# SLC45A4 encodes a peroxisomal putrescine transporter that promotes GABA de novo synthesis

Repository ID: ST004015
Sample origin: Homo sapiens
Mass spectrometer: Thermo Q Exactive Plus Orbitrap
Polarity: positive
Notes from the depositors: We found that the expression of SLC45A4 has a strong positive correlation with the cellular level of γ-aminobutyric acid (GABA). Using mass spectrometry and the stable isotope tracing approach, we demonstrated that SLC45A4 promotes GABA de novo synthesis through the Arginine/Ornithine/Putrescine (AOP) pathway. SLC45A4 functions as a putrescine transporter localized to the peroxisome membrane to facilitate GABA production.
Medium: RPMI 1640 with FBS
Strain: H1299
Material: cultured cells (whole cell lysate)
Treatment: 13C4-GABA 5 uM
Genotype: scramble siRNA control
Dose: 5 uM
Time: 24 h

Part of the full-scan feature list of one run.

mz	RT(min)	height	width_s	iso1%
196.991	3.67	3.2e4	15	-
188.070	3.67	1.5e5	14	-
206.965	3.67	4.3e4	22	-
256.909	3.67	3.7e4	29	-
157.076	3.68	3.9e4	10	-
192.845	3.68	3.4e4	22	-
245.995	3.69	6.3e4	25	-
233.871	3.69	6.3e4	17	-
301.211	3.70	4.5e4	196	-
215.125	3.70	1.0e5	44	-
172.133	3.70	4.5e4	163	-
153.090	3.70	3.7e4	28	-
419.274	3.72	1.2e5	30	26
303.064	3.72	3.9e4	12	-
272.078	3.73	1.7e5	8	-
137.046	3.73	5.4e4	8	-
190.848	3.73	3.8e4	21	-
331.128	3.74	2.9e5	8	16
223.096	3.74	3.7e4	229	-
311.031	3.74	3.7e4	11	-
269.087	3.74	3.5e4	9	-
140.037	3.75	2.0e5	9	-
273.946	3.75	7.6e4	22	-
298.994	3.75	9.0e4	33	-
412.070	3.75	7.1e4	10	-
198.185	3.75	5.8e4	126	-
185.164	3.75	3.9e4	14	-
404.957	3.75	3.2e4	7	-
238.987	3.76	4.1e4	43	-
401.206	3.76	4.0e4	32	-
300.992	3.76	3.4e4	24	-
159.970	3.76	6.0e4	31	-
371.043	3.76	5.6e4	10	-
175.985	3.77	3.2e4	23	-
297.935	3.79	5.4e4	29	-
175.001	3.84	1.1e5	32	-
331.904	3.84	3.7e4	21	-
225.196	3.84	3.4e4	193	-
197.960	3.85	1.7e5	41	-
227.069	3.85	3.6e4	38	-
280.175	3.86	3.2e4	25	-
419.315	3.87	7.8e4	162	-
272.962	3.89	3.6e4	20	-
229.235	3.89	3.2e4	129	-
173.078	3.91	1.4e5	37	-
167.055	3.91	5.1e4	36	-
214.987	3.91	3.3e4	26	-
264.054	3.92	1.2e5	14	-
103.054	3.92	4.0e4	14	-
296.206	3.92	3.4e4	188	-
242.052	3.93	9.0e4	44	-
147.080	3.93	6.5e4	198	-
199.957	3.93	5.7e4	39	-
141.983	3.93	3.7e4	32	-
186.043	3.94	4.1e4	33	-
183.032	3.94	5.3e4	41	-
233.078	3.95	5.4e4	111	-
199.135	3.95	2.3e5	13	-
183.024	3.95	1.0e5	42	-
444.379	3.95	8.1e4	30	-
571.931	3.96	7.4e4	29	-
118.065	3.96	5.4e4	137	-
260.044	3.96	4.2e4	36	-
206.077	3.97	2.1e5	39	-
554.904	3.97	1.4e5	25	-
537.878	3.97	6.2e4	24	-
256.984	3.97	5.6e4	22	-
176.996	3.97	5.0e4	30	-
286.036	3.97	3.4e4	14	-
282.013	3.97	9.1e4	28	-
203.995	3.97	8.8e4	27	-
552.909	3.98	3.2e4	12	-
182.026	3.99	1.1e5	41	-
139.018	3.99	5.5e4	37	-
141.998	3.99	4.1e4	31	-
208.990	3.99	1.9e5	30	-
202.994	3.99	1.2e5	31	-
133.101	3.99	3.6e4	23	-
239.977	3.99	3.5e4	21	-
204.016	4.00	4.6e4	39	-
167.964	4.00	4.1e4	27	-
205.993	4.00	4.0e4	32	-
189.018	4.00	3.6e4	37	-
104.993	4.01	2.2e5	26	-
142.035	4.01	1.3e5	41	-
143.994	4.01	1.1e5	39	-
158.996	4.01	9.8e4	39	-
116.986	4.01	3.7e4	41	-
124.024	4.02	2.7e5	36	13
225.071	4.02	2.1e5	35	-
157.974	4.02	1.4e5	31	-
256.964	4.02	7.6e4	26	-
202.056	4.02	6.3e4	43	-
165.965	4.02	5.7e4	25	-
158.972	4.02	4.7e4	31	-
177.007	4.02	4.5e4	36	-
169.105	4.02	4.3e4	11	-
314.922	4.02	3.3e4	24	-
163.968	4.02	9.7e4	26	-
213.970	4.02	3.3e4	35	-
